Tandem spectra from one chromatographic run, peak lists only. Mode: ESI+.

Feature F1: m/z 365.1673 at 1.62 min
mz, Abund
305.7292, 999
326.9669, 935
275.9062, 850
299.1844, 829
345.8667, 829
306.8501, 808
322.2366, 808
278.9276, 786
197.0453, 723
320.1583, 723
267.0025, 680
342.9285, 680
306.2545, 595
340.0248, 574

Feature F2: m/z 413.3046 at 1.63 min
mz, Abund
352.2137, 999
323.2336, 845
163.1103, 794
411.4050, 692
240.9144, 615
318.8464, 564
289.3173, 487
289.8792, 359
374.6940, 359
119.8562, 128
390.7661, 128

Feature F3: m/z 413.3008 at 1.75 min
mz, Abund
345.3262, 999
359.1906, 886
373.2355, 678
306.7659, 660
324.1920, 641
390.1267, 528
324.2171, 452
301.2068, 320

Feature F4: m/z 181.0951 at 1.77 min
mz, Abund
141.9581, 999
105.0689, 626
75.9038, 604
139.9658, 516
97.9690, 417
112.9572, 395
145.9971, 395
135.0815, 176
150.0724, 55

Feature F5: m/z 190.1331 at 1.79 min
mz, Abund
133.9305, 999
143.9982, 957
121.0653, 770
187.9196, 666
125.9905, 624

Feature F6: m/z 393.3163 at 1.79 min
mz, Abund
329.1711, 999
313.0968, 662
311.1646, 608
167.0322, 594
347.1879, 581
281.7345, 567
295.2267, 567
374.3584, 540
150.0334, 527
367.4059, 513
350.8332, 459
276.9176, 432
186.9475, 378
313.1707, 378
353.1955, 365
334.8831, 338
373.8505, 338
389.0391, 324

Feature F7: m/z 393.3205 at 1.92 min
mz, Abund
220.0616, 999
167.0334, 944
325.2346, 944
329.1816, 907
359.7633, 870
320.2072, 740
247.0590, 722
310.1856, 648
289.2082, 574
327.2034, 555
92.8887, 481
298.1076, 389
326.6819, 370
294.0450, 333
329.3224, 130

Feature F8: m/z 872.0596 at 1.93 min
mz, Abund
814.9495, 999
337.0192, 788
611.8888, 768
703.2720, 634
819.3731, 596
851.7184, 596
327.2106, 557
783.8179, 557
632.0329, 519
859.1241, 519
737.4254, 461
790.5146, 250
630.1840, 115
779.2027, 96

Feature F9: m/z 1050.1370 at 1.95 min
mz, Abund
129.0546, 999
944.0109, 315
583.9876, 276
114.0995, 241
982.8983, 221
804.2480, 217
994.1111, 197
794.4125, 187
130.0526, 182
943.9495, 177
970.2987, 177
639.7477, 172
850.6050, 172
358.8399, 167
693.9567, 162
723.0320, 162
819.0038, 162
916.6135, 148

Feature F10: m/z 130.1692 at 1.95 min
mz, Abund
113.9628, 999

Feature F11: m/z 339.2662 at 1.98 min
mz, Abund
337.0991, 999
92.0434, 420
144.9942, 343
337.2715, 343
101.1128, 305
224.9185, 305
247.0029, 297
321.3154, 244
336.8369, 168

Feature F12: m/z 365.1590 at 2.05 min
mz, Abund
236.9015, 999
307.2708, 886
323.1931, 773
340.2180, 622
228.9754, 603
325.9879, 603
172.0328, 320
106.0374, 132
304.7169, 113

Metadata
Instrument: maXis
Method: maXis qTOF
Run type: blank
Data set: ref Personal care products Shaving Cream Avene
